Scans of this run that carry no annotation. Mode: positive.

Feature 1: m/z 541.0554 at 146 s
Peak m/z & I % \\
108.044 & 15 \\
151.040 & 13 \\
156.011 & 100 \\
181.048 & 12 \\
199.059 & 8 \\
268.166 & 8 \\
269.134 & 13 \\
271.031 & 61 \\
272.033 & 10 \\
273.031 & 10 \\
281.136 & 27 \\
283.152 & 51 \\
284.126 & 11 \\
285.107 & 8 \\

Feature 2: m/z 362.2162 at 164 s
Peak m/z & I % \\
124.051 & 8 \\
127.042 & 9 \\
137.096 & 11 \\
139.076 & 8 \\
140.047 & 24 \\
142.029 & 9 \\
163.115 & 10 \\
165.092 & 12 \\
168.070 & 16 \\
181.050 & 100 \\
182.047 & 8 \\
203.098 & 8 \\
232.072 & 13 \\
341.252 & 9 \\

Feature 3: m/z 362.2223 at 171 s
Peak m/z & I % \\
121.065 & 9 \\
123.046 & 7 \\
123.085 & 8 \\
137.061 & 15 \\
140.047 & 9 \\
145.066 & 8 \\
161.096 & 10 \\
167.066 & 9 \\
169.047 & 8 \\
181.050 & 100 \\
232.076 & 8 \\
233.079 & 10 \\
250.088 & 9 \\
285.111 & 8 \\

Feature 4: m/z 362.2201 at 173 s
Peak m/z & I % \\
81.037 & 5 \\
97.064 & 5 \\
137.059 & 12 \\
140.048 & 13 \\
147.043 & 5 \\
153.056 & 6 \\
161.094 & 6 \\
167.068 & 9 \\
181.049 & 100 \\
182.053 & 11 \\
183.048 & 6 \\
232.074 & 8 \\
313.104 & 7 \\
325.094 & 6 \\

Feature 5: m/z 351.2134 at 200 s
Peak m/z & I % \\
97.046 & 10 \\
109.065 & 9 \\
144.985 & 11 \\
181.046 & 15 \\
213.131 & 11 \\
235.090 & 15 \\
242.055 & 9 \\
277.143 & 9 \\
293.168 & 15 \\
305.170 & 10 \\
333.162 & 9 \\
333.200 & 26 \\
349.163 & 9 \\
351.214 & 100 \\

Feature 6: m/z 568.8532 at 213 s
Peak m/z & I % \\
87.047 & 14 \\
102.067 & 9 \\
133.087 & 13 \\
137.061 & 15 \\
184.074 & 100 \\
202.171 & 9 \\
261.108 & 9 \\
309.168 & 12 \\
351.208 & 11 \\
381.225 & 10 \\
391.106 & 9 \\
451.230 & 12 \\
566.306 & 17 \\
567.314 & 25 \\

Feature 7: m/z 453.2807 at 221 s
Peak m/z & I % \\
111.082 & 8 \\
115.078 & 8 \\
151.112 & 11 \\
251.130 & 20 \\
268.141 & 8 \\
283.075 & 10 \\
335.178 & 10 \\
354.193 & 8 \\
382.972 & 9 \\
433.253 & 12 \\
435.273 & 12 \\
450.229 & 9 \\
451.264 & 84 \\
453.280 & 100 \\

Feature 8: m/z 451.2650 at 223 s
Peak m/z & I % \\
137.070 & 8 \\
139.078 & 12 \\
293.176 & 11 \\
333.165 & 9 \\
335.179 & 18 \\
336.183 & 9 \\
431.239 & 9 \\
433.221 & 11 \\
433.252 & 13 \\
435.269 & 12 \\
449.185 & 10 \\
449.218 & 9 \\
449.251 & 26 \\
451.265 & 100 \\

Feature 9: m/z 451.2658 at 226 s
Peak m/z & I % \\
105.071 & 14 \\
125.099 & 10 \\
165.089 & 12 \\
191.107 & 17 \\
230.149 & 10 \\
246.144 & 11 \\
249.156 & 13 \\
277.146 & 13 \\
309.164 & 10 \\
335.180 & 20 \\
336.184 & 10 \\
391.208 & 10 \\
449.247 & 29 \\
451.266 & 100 \\

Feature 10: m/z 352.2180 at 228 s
Peak m/z & I % \\
93.072 & 14 \\
99.045 & 16 \\
118.964 & 14 \\
128.063 & 16 \\
146.063 & 14 \\
150.123 & 18 \\
161.096 & 16 \\
178.987 & 14 \\
194.049 & 15 \\
221.058 & 17 \\
247.151 & 17 \\
302.147 & 14 \\
333.201 & 93 \\
352.217 & 100 \\

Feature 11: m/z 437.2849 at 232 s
Peak m/z & I % \\
133.096 & 10 \\
149.057 & 11 \\
151.068 & 10 \\
207.129 & 10 \\
247.135 & 10 \\
253.125 & 12 \\
295.153 & 12 \\
417.259 & 13 \\
419.194 & 11 \\
419.277 & 22 \\
435.194 & 15 \\
435.235 & 53 \\
435.270 & 44 \\
437.286 & 100 \\

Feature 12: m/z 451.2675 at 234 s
Peak m/z & I % \\
145.994 & 6 \\
193.054 & 7 \\
204.087 & 7 \\
251.119 & 13 \\
268.123 & 7 \\
333.208 & 7 \\
335.185 & 9 \\
361.202 & 7 \\
431.249 & 7 \\
433.255 & 7 \\
435.270 & 8 \\
449.160 & 6 \\
449.250 & 40 \\
451.266 & 100 \\

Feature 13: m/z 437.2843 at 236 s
Peak m/z & I % \\
99.046 & 12 \\
109.103 & 10 \\
111.080 & 9 \\
123.084 & 7 \\
133.099 & 7 \\
183.119 & 8 \\
209.076 & 8 \\
336.171 & 7 \\
377.224 & 15 \\
417.243 & 7 \\
419.270 & 10 \\
435.237 & 30 \\
435.268 & 32 \\
437.287 & 100 \\

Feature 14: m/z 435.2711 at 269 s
Peak m/z & I % \\
119.087 & 3 \\
123.049 & 5 \\
123.078 & 5 \\
163.074 & 5 \\
177.071 & 4 \\
227.123 & 6 \\
294.036 & 4 \\
321.168 & 3 \\
333.206 & 5 \\
348.028 & 4 \\
377.195 & 4 \\
433.219 & 11 \\
433.257 & 11 \\
435.270 & 100 \\

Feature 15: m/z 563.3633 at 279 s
Peak m/z & I % \\
131.087 & 5 \\
175.076 & 5 \\
177.053 & 8 \\
189.091 & 6 \\
194.108 & 5 \\
249.153 & 9 \\
291.012 & 5 \\
363.216 & 7 \\
437.258 & 6 \\
448.277 & 5 \\
463.256 & 6 \\
560.329 & 6 \\
561.341 & 19 \\
563.372 & 100 \\

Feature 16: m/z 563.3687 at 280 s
Peak m/z & I % \\
93.070 & 5 \\
145.026 & 8 \\
177.054 & 14 \\
291.106 & 6 \\
309.166 & 6 \\
319.189 & 6 \\
321.168 & 6 \\
339.131 & 9 \\
371.142 & 6 \\
405.212 & 6 \\
447.271 & 8 \\
505.317 & 6 \\
561.333 & 15 \\
563.371 & 100 \\

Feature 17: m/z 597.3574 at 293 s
Peak m/z & I % \\
119.051 & 11 \\
119.090 & 10 \\
172.117 & 10 \\
177.087 & 11 \\
223.135 & 13 \\
227.127 & 13 \\
239.128 & 10 \\
277.144 & 10 \\
279.153 & 11 \\
352.204 & 11 \\
452.276 & 12 \\
579.338 & 11 \\
595.338 & 22 \\
597.358 & 100 \\

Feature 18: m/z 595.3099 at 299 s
Peak m/z & I % \\
107.087 & 10 \\
139.078 & 9 \\
147.115 & 8 \\
207.139 & 9 \\
209.078 & 42 \\
227.129 & 9 \\
249.181 & 8 \\
333.210 & 8 \\
407.203 & 18 \\
409.223 & 16 \\
410.225 & 9 \\
435.198 & 21 \\
593.336 & 8 \\
595.307 & 100 \\

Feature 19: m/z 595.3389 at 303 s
Peak m/z & I % \\
149.095 & 13 \\
163.112 & 15 \\
213.114 & 18 \\
241.047 & 11 \\
245.138 & 20 \\
277.138 & 15 \\
351.216 & 26 \\
407.243 & 25 \\
409.230 & 12 \\
423.193 & 12 \\
539.316 & 12 \\
577.317 & 14 \\
593.330 & 19 \\
595.346 & 100 \\

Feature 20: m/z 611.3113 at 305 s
Peak m/z & I % \\
125.095 & 13 \\
171.102 & 13 \\
189.087 & 15 \\
197.080 & 14 \\
227.129 & 12 \\
249.109 & 13 \\
265.107 & 13 \\
275.166 & 22 \\
331.167 & 16 \\
423.199 & 32 \\
437.211 & 24 \\
609.319 & 16 \\
609.362 & 16 \\
611.303 & 100 \\

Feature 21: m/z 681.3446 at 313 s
Peak m/z & I % \\
123.040 & 13 \\
153.092 & 13 \\
184.072 & 14 \\
209.154 & 16 \\
261.150 & 13 \\
267.129 & 15 \\
353.133 & 22 \\
437.221 & 15 \\
444.689 & 13 \\
493.245 & 20 \\
494.249 & 21 \\
679.376 & 31 \\
679.459 & 26 \\
681.345 & 100 \\

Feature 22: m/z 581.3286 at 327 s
Peak m/z & I % \\
151.085 & 13 \\
152.113 & 10 \\
177.124 & 14 \\
189.114 & 15 \\
249.111 & 12 \\
251.124 & 12 \\
339.222 & 11 \\
376.159 & 10 \\
393.225 & 18 \\
409.219 & 18 \\
410.216 & 11 \\
421.219 & 19 \\
579.342 & 27 \\
581.330 & 100 \\

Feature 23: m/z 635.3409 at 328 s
Peak m/z & I % \\
181.088 & 6 \\
227.126 & 11 \\
241.144 & 6 \\
249.109 & 35 \\
249.149 & 7 \\
250.115 & 9 \\
305.136 & 6 \\
337.282 & 8 \\
409.220 & 24 \\
447.236 & 20 \\
475.234 & 12 \\
476.240 & 6 \\
633.367 & 15 \\
635.339 & 100 \\

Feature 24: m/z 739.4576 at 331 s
Peak m/z & I % \\
125.097 & 12 \\
159.113 & 9 \\
184.066 & 7 \\
353.229 & 9 \\
409.224 & 13 \\
415.233 & 9 \\
419.237 & 9 \\
419.331 & 7 \\
551.356 & 17 \\
578.331 & 6 \\
705.431 & 7 \\
737.440 & 22 \\
737.495 & 14 \\
739.458 & 100 \\

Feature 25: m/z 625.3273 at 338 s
Peak m/z & I % \\
211.095 & 10 \\
227.127 & 15 \\
249.121 & 10 \\
393.974 & 17 \\
435.235 & 10 \\
437.220 & 26 \\
477.993 & 10 \\
539.999 & 16 \\
558.012 & 13 \\
579.317 & 14 \\
622.029 & 100 \\
623.030 & 42 \\
623.344 & 21 \\
625.323 & 36 \\

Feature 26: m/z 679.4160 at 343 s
Peak m/z & I % \\
125.094 & 12 \\
139.077 & 14 \\
153.092 & 14 \\
184.073 & 18 \\
193.123 & 16 \\
227.126 & 26 \\
235.136 & 19 \\
249.108 & 12 \\
359.164 & 11 \\
377.226 & 11 \\
435.244 & 12 \\
452.234 & 16 \\
677.377 & 41 \\
679.420 & 100 \\

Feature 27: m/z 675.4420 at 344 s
Peak m/z & I % \\
97.097 & 72 \\
137.095 & 84 \\
147.116 & 61 \\
149.131 & 82 \\
153.126 & 59 \\
163.113 & 60 \\
171.116 & 68 \\
239.234 & 91 \\
255.168 & 61 \\
313.275 & 100 \\
332.189 & 62 \\
373.234 & 62 \\
595.380 & 59 \\
673.413 & 76 \\

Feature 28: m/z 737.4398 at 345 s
Peak m/z & I % \\
125.094 & 11 \\
133.103 & 9 \\
151.076 & 12 \\
155.106 & 10 \\
175.110 & 11 \\
333.204 & 10 \\
351.211 & 9 \\
352.220 & 10 \\
407.208 & 9 \\
421.253 & 12 \\
549.341 & 10 \\
581.330 & 10 \\
735.445 & 15 \\
737.446 & 100 \\

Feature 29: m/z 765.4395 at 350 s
Peak m/z & I % \\
121.102 & 7 \\
153.093 & 9 \\
211.096 & 10 \\
227.128 & 14 \\
228.131 & 9 \\
265.140 & 8 \\
271.212 & 8 \\
339.154 & 9 \\
437.215 & 17 \\
577.331 & 16 \\
578.332 & 10 \\
579.365 & 12 \\
763.427 & 17 \\
765.437 & 100 \\

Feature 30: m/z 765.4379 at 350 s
Peak m/z & I % \\
125.096 & 10 \\
151.116 & 6 \\
173.096 & 9 \\
189.112 & 7 \\
211.111 & 6 \\
227.127 & 10 \\
237.148 & 8 \\
371.151 & 7 \\
398.228 & 7 \\
437.218 & 14 \\
577.336 & 14 \\
578.341 & 8 \\
763.422 & 18 \\
765.436 & 100 \\

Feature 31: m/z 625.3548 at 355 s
Peak m/z & I % \\
227.130 & 13 \\
239.127 & 19 \\
241.163 & 11 \\
409.223 & 13 \\
435.326 & 10 \\
437.248 & 17 \\
465.244 & 13 \\
540.009 & 16 \\
541.007 & 11 \\
622.030 & 100 \\
623.033 & 38 \\
623.378 & 22 \\
623.434 & 11 \\
625.354 & 67 \\

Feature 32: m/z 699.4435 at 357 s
Peak m/z & I % \\
119.084 & 6 \\
121.104 & 6 \\
159.118 & 5 \\
189.111 & 8 \\
206.124 & 5 \\
223.135 & 6 \\
259.169 & 6 \\
271.199 & 6 \\
309.280 & 5 \\
369.222 & 7 \\
605.422 & 8 \\
696.409 & 5 \\
697.429 & 13 \\
699.442 & 100 \\

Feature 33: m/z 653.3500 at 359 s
Peak m/z & I % \\
142.938 & 17 \\
163.112 & 8 \\
189.115 & 10 \\
211.092 & 11 \\
227.130 & 15 \\
229.131 & 7 \\
239.127 & 20 \\
339.156 & 28 \\
340.162 & 14 \\
437.211 & 18 \\
465.246 & 57 \\
466.250 & 8 \\
651.371 & 15 \\
653.349 & 100 \\

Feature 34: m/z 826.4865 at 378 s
Peak m/z & I % \\
89.060 & 8 \\
175.099 & 11 \\
177.115 & 9 \\
189.113 & 20 \\
227.128 & 100 \\
228.129 & 10 \\
229.132 & 8 \\
245.139 & 93 \\
246.141 & 22 \\
313.273 & 72 \\
314.276 & 10 \\
315.278 & 7 \\
483.364 & 45 \\
484.375 & 21 \\

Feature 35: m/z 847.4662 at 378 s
Peak m/z & I % \\
107.086 & 6 \\
134.091 & 7 \\
177.111 & 6 \\
184.076 & 5 \\
213.109 & 5 \\
227.127 & 6 \\
261.185 & 5 \\
283.263 & 5 \\
291.197 & 5 \\
293.142 & 5 \\
433.306 & 6 \\
535.333 & 5 \\
591.227 & 9 \\
847.467 & 100 \\

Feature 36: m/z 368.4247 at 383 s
Peak m/z & I % \\
102.079 & 5 \\
109.103 & 5 \\
111.086 & 7 \\
126.983 & 6 \\
142.942 & 9 \\
174.124 & 6 \\
199.119 & 6 \\
221.087 & 5 \\
227.217 & 6 \\
263.149 & 7 \\
268.263 & 26 \\
282.278 & 10 \\
309.121 & 5 \\
368.423 & 100 \\

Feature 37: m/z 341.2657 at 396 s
Peak m/z & I % \\
105.074 & 3 \\
107.074 & 3 \\
127.104 & 4 \\
159.120 & 3 \\
185.024 & 4 \\
190.965 & 3 \\
204.890 & 4 \\
240.229 & 10 \\
259.159 & 4 \\
261.227 & 4 \\
324.323 & 3 \\
341.265 & 100 \\

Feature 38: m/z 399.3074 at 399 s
Peak m/z & I % \\
95.084 & 4 \\
97.069 & 4 \\
129.106 & 4 \\
149.102 & 5 \\
154.128 & 4 \\
175.147 & 4 \\
204.152 & 4 \\
206.111 & 5 \\
283.099 & 4 \\
296.157 & 5 \\
296.294 & 55 \\
297.297 & 11 \\
310.316 & 7 \\
399.307 & 100 \\

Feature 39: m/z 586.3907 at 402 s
Peak m/z & I % \\
89.060 & 11 \\
102.067 & 6 \\
133.085 & 20 \\
177.112 & 15 \\
221.136 & 4 \\
239.147 & 6 \\
255.231 & 6 \\
283.173 & 5 \\
283.260 & 100 \\
284.264 & 28 \\
349.177 & 4 \\
377.216 & 6 \\
421.239 & 6 \\
525.280 & 5 \\

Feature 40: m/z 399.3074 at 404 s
Peak m/z & I % \\
107.086 & 2 \\
109.104 & 2 \\
119.088 & 2 \\
123.082 & 2 \\
161.139 & 3 \\
171.114 & 2 \\
235.195 & 3 \\
237.221 & 2 \\
239.232 & 2 \\
296.293 & 22 \\
297.295 & 3 \\
310.311 & 3 \\
319.218 & 2 \\
399.307 & 100 \\

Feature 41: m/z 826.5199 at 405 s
Peak m/z & I % \\
87.045 & 6 \\
89.060 & 5 \\
133.086 & 21 \\
177.113 & 6 \\
245.134 & 4 \\
265.165 & 4 \\
283.174 & 6 \\
283.214 & 5 \\
283.262 & 100 \\
284.267 & 20 \\
285.268 & 5 \\
824.482 & 5 \\
824.736 & 4 \\
824.984 & 8 \\

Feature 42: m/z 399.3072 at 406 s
Peak m/z & I % \\
97.069 & 4 \\
123.047 & 3 \\
145.097 & 3 \\
157.107 & 4 \\
165.089 & 3 \\
178.074 & 3 \\
269.225 & 3 \\
284.274 & 3 \\
296.293 & 31 \\
297.300 & 6 \\
310.311 & 5 \\
324.328 & 3 \\
397.384 & 3 \\
399.308 & 100 \\

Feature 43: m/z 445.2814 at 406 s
Peak m/z & I % \\
97.101 & 3 \\
98.073 & 3 \\
113.059 & 4 \\
149.014 & 3 \\
153.089 & 3 \\
167.041 & 3 \\
215.140 & 3 \\
228.034 & 3 \\
243.119 & 3 \\
255.232 & 12 \\
334.195 & 3 \\
353.218 & 3 \\
443.333 & 100 \\
445.285 & 5 \\

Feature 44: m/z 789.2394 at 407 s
Peak m/z & I % \\
89.059 & 7 \\
95.088 & 7 \\
133.088 & 21 \\
177.112 & 21 \\
184.076 & 11 \\
190.118 & 10 \\
207.102 & 8 \\
283.263 & 100 \\
284.267 & 17 \\
311.298 & 8 \\
377.211 & 9 \\
475.231 & 7 \\
771.428 & 9 \\
787.444 & 12 \\

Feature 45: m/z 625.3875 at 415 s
Peak m/z & I % \\
125.095 & 12 \\
133.086 & 19 \\
177.112 & 34 \\
213.130 & 17 \\
227.128 & 17 \\
283.175 & 13 \\
283.265 & 54 \\
311.294 & 36 \\
312.296 & 11 \\
413.974 & 12 \\
477.985 & 13 \\
540.010 & 33 \\
622.028 & 100 \\
623.028 & 37 \\

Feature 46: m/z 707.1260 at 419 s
Peak m/z & I % \\
133.088 & 18 \\
134.087 & 9 \\
177.112 & 15 \\
189.114 & 11 \\
221.137 & 10 \\
227.127 & 8 \\
283.263 & 100 \\
284.269 & 17 \\
305.154 & 8 \\
311.293 & 38 \\
333.189 & 12 \\
519.335 & 9 \\
703.473 & 8 \\
705.424 & 17 \\

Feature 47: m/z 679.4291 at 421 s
Peak m/z & I % \\
89.061 & 7 \\
133.086 & 25 \\
175.096 & 8 \\
177.112 & 23 \\
184.073 & 11 \\
283.259 & 18 \\
284.268 & 8 \\
311.295 & 100 \\
312.298 & 22 \\
333.191 & 7 \\
349.178 & 9 \\
595.309 & 7 \\
677.451 & 21 \\
679.437 & 20 \\

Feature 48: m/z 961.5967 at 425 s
Peak m/z & I % \\
89.060 & 13 \\
113.060 & 3 \\
133.085 & 24 \\
134.086 & 4 \\
157.085 & 4 \\
166.090 & 4 \\
177.112 & 10 \\
188.102 & 4 \\
221.138 & 5 \\
265.164 & 3 \\
311.293 & 100 \\
312.297 & 25 \\
313.299 & 4 \\
377.212 & 4 \\

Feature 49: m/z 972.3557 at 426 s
Peak m/z & I % \\
89.060 & 11 \\
117.092 & 5 \\
131.072 & 3 \\
133.086 & 12 \\
134.088 & 3 \\
175.098 & 3 \\
177.111 & 9 \\
188.105 & 5 \\
283.177 & 6 \\
309.280 & 4 \\
311.293 & 100 \\
312.297 & 18 \\
313.301 & 3 \\
333.184 & 3 \\

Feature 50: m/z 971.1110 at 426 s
Peak m/z & I % \\
89.062 & 9 \\
133.085 & 22 \\
177.113 & 11 \\
179.095 & 6 \\
221.137 & 7 \\
267.270 & 6 \\
275.198 & 6 \\
283.180 & 10 \\
303.161 & 7 \\
311.293 & 100 \\
312.296 & 30 \\
313.302 & 10 \\
421.239 & 6 \\
472.806 & 6 \\

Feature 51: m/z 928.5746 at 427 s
Peak m/z & I % \\
89.060 & 8 \\
117.090 & 4 \\
131.070 & 3 \\
133.085 & 20 \\
177.111 & 9 \\
188.105 & 4 \\
221.136 & 4 \\
265.160 & 3 \\
267.266 & 3 \\
283.172 & 5 \\
311.292 & 100 \\
312.296 & 21 \\
313.297 & 4 \\
377.208 & 3 \\

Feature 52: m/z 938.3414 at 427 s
Peak m/z & I % \\
87.045 & 8 \\
89.057 & 11 \\
117.091 & 6 \\
124.081 & 7 \\
133.085 & 27 \\
177.110 & 20 \\
207.098 & 6 \\
210.114 & 6 \\
221.136 & 6 \\
283.174 & 8 \\
311.292 & 100 \\
312.295 & 15 \\
609.403 & 6 \\
934.811 & 6 \\

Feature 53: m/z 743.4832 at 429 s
Peak m/z & I % \\
89.059 & 3 \\
133.085 & 12 \\
144.078 & 3 \\
177.110 & 12 \\
188.101 & 3 \\
221.137 & 2 \\
283.173 & 3 \\
283.262 & 100 \\
284.265 & 25 \\
285.267 & 3 \\
311.293 & 19 \\
312.296 & 9 \\
333.187 & 3 \\
377.216 & 4 \\

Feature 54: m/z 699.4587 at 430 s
Peak m/z & I % \\
89.060 & 5 \\
133.086 & 14 \\
144.076 & 4 \\
166.093 & 2 \\
177.112 & 11 \\
221.137 & 3 \\
283.175 & 3 \\
283.262 & 100 \\
284.265 & 22 \\
285.270 & 3 \\
311.294 & 43 \\
312.296 & 10 \\
377.213 & 5 \\
421.242 & 2 \\

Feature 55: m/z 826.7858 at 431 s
Peak m/z & I % \\
89.061 & 11 \\
117.092 & 4 \\
133.086 & 13 \\
175.095 & 4 \\
177.112 & 19 \\
199.094 & 4 \\
210.117 & 4 \\
221.139 & 5 \\
283.174 & 4 \\
311.294 & 100 \\
312.298 & 20 \\
333.185 & 3 \\
377.213 & 4 \\
551.303 & 3 \\

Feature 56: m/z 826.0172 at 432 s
Peak m/z & I % \\
89.062 & 6 \\
133.086 & 13 \\
144.075 & 4 \\
177.113 & 16 \\
188.102 & 3 \\
199.095 & 4 \\
221.137 & 3 \\
267.269 & 5 \\
311.294 & 100 \\
312.297 & 20 \\
313.300 & 4 \\
327.198 & 4 \\
421.241 & 3 \\
823.531 & 3 \\

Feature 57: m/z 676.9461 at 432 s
Peak m/z & I % \\
89.061 & 4 \\
133.087 & 11 \\
177.112 & 7 \\
283.174 & 2 \\
283.263 & 100 \\
284.266 & 22 \\
285.268 & 3 \\
311.294 & 18 \\
312.297 & 6 \\
333.188 & 3 \\
377.213 & 3 \\
421.237 & 2 \\

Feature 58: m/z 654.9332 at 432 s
Peak m/z & I % \\
89.060 & 2 \\
133.086 & 7 \\
177.112 & 3 \\
283.263 & 100 \\
284.266 & 18 \\
285.269 & 2 \\
311.294 & 10 \\
312.297 & 2 \\

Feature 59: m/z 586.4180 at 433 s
Peak m/z & I % \\
81.069 & 2 \\
89.061 & 7 \\
111.122 & 3 \\
133.087 & 13 \\
177.112 & 5 \\
283.264 & 100 \\
284.267 & 22 \\
285.265 & 3 \\
317.173 & 3 \\
333.191 & 3 \\
377.212 & 4 \\

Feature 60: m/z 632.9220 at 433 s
Peak m/z & I % \\
133.087 & 6 \\
177.113 & 3 \\
283.264 & 100 \\
284.267 & 17 \\
285.269 & 2 \\
311.295 & 7 \\
377.214 & 2 \\

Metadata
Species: Homo sapiens
MS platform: maXis
Sample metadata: clinical group: transplant recipients, chronic illness; material: hand skin swab; method: reverse phase C18, ESI positive, maXis Impact HD; side: Right; time: clinic visit; treatment: immunosuppressant therapy after organ transplant; extract: methanol 100%
Title: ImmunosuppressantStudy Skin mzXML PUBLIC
